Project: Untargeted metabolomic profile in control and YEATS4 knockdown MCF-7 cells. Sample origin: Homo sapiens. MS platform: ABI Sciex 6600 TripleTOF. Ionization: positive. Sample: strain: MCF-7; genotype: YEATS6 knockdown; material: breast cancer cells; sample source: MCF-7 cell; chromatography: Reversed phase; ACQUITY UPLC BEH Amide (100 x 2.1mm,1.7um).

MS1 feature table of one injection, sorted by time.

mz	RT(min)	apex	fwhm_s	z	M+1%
342.074	3.76	3.9e3	4	-	-
375.182	3.76	2.5e3	4	-	-
418.174	3.76	2.2e3	3	-	-
274.177	3.76	1.7e3	3	-	-
372.086	3.76	1.4e3	3	-	-
74.098	3.76	1.4e3	6	-	-
396.193	3.77	8.1e3	2	1	23
581.333	3.77	7.8e3	3	1	29
599.345	3.77	5.7e3	5	1	27
158.123	3.77	5.2e3	3	-	-
229.163	3.77	4.8e3	6	-	-
378.181	3.77	3.4e3	3	-	-
95.026	3.77	1.9e3	3	-	-
303.152	3.77	1.7e3	5	-	-
637.291	3.77	1.5e3	4	-	-
176.043	3.78	2.7e3	7	1	13
328.236	3.78	2.4e3	6	-	-
83.012	3.79	2.2e3	6	-	-
253.128	3.80	2.1e3	4	-	-
555.316	3.81	8.8e3	3	1	29
573.328	3.81	5.6e3	3	1	28
455.329	3.81	1.7e3	4	1	28
210.996	3.84	4.3e3	17	1	7
326.159	3.84	2.9e3	4	1	21
553.300	3.84	2.7e3	4	1	32
399.004	3.84	2.0e3	12	-	-
126.070	3.84	2.0e3	3	-	-
571.312	3.84	1.8e3	4	-	-
286.986	3.85	1.1e4	12	-	-
197.135	3.85	3.5e3	4	-	-
152.075	3.85	2.4e3	11	-	-
368.992	3.85	2.2e3	8	-	-
244.974	3.85	2.2e3	8	-	-
284.109	3.85	1.7e3	7	-	-
474.994	3.85	1.6e3	12	-	-
124.028	3.86	7.3e3	12	-	-
104.110	3.88	8.6e3	10	1	6
159.002	3.88	3.2e3	15	-	-
214.962	3.88	3.0e3	7	-	-
338.982	3.88	2.3e3	7	1	11
444.981	3.88	1.9e3	7	-	-
102.971	3.88	1.8e3	10	-	-
169.139	3.88	1.7e3	56	-	-
199.070	3.88	1.4e3	3	-	-
304.198	3.89	2.9e3	3	-	-
251.053	3.89	2.4e3	3	-	-
83.000	3.89	2.0e3	4	-	-
253.127	3.90	1.9e3	3	-	-
266.085	3.91	6.6e3	5	-	-
470.645	3.91	4.5e3	3	-	-
564.178	3.91	3.5e3	2	-	-
759.236	3.91	2.9e3	5	-	-
148.080	3.91	2.9e3	5	-	-
337.183	3.91	2.3e3	6	-	-
79.056	3.92	1.5e4	3	-	-
534.213	3.92	1.5e4	3	1	36
107.052	3.92	1.5e4	3	1	11
93.073	3.92	1.0e4	3	1	10
191.090	3.92	1.0e4	3	-	-
391.110	3.92	9.8e3	6	-	-
102.050	3.92	9.6e3	3	-	-
248.085	3.92	8.9e3	5	-	-
119.076	3.92	8.9e3	3	-	-
245.069	3.92	8.0e3	6	-	-
353.150	3.92	7.4e3	3	1	27
518.234	3.92	7.4e3	3	1	49
291.080	3.92	7.0e3	4	-	-
387.101	3.92	6.1e3	3	-	-
286.584	3.92	6.0e3	3	-	-
175.125	3.92	5.2e3	5	-	-
388.102	3.92	5.1e3	3	-	-
105.073	3.92	4.2e3	3	-	-
737.255	3.92	4.2e3	4	1	41
373.121	3.92	4.1e3	4	-	-
556.188	3.92	3.2e3	3	-	-
509.655	3.92	3.1e3	3	-	-
837.250	3.92	3.0e3	4	-	-
482.163	3.92	3.0e3	3	2	40
721.269	3.92	2.9e3	3	-	-
220.116	3.92	2.9e3	10	-	-
798.243	3.92	2.8e3	3	-	-
979.295	3.92	2.8e3	2	-	-
165.590	3.92	2.6e3	4	-	-
216.113	3.92	2.5e3	6	-	-
413.171	3.92	2.4e3	5	-	-
210.057	3.92	2.4e3	7	-	-
429.151	3.92	2.3e3	3	-	-
250.085	3.92	2.3e3	4	-	-
782.269	3.92	2.0e3	3	-	-
584.684	3.92	1.8e3	3	-	-
940.286	3.92	1.7e3	3	-	-
359.138	3.92	1.7e3	3	-	-
985.315	3.92	1.6e3	3	-	-
375.128	3.92	1.6e3	4	-	-
616.209	3.92	1.5e3	6	-	-
552.185	3.92	1.5e3	3	-	-
579.231	3.92	1.4e3	4	-	-
288.080	3.92	1.4e3	3	-	-
91.057	3.94	1.5e4	4	1	11
573.226	3.94	1.4e4	2	-	-
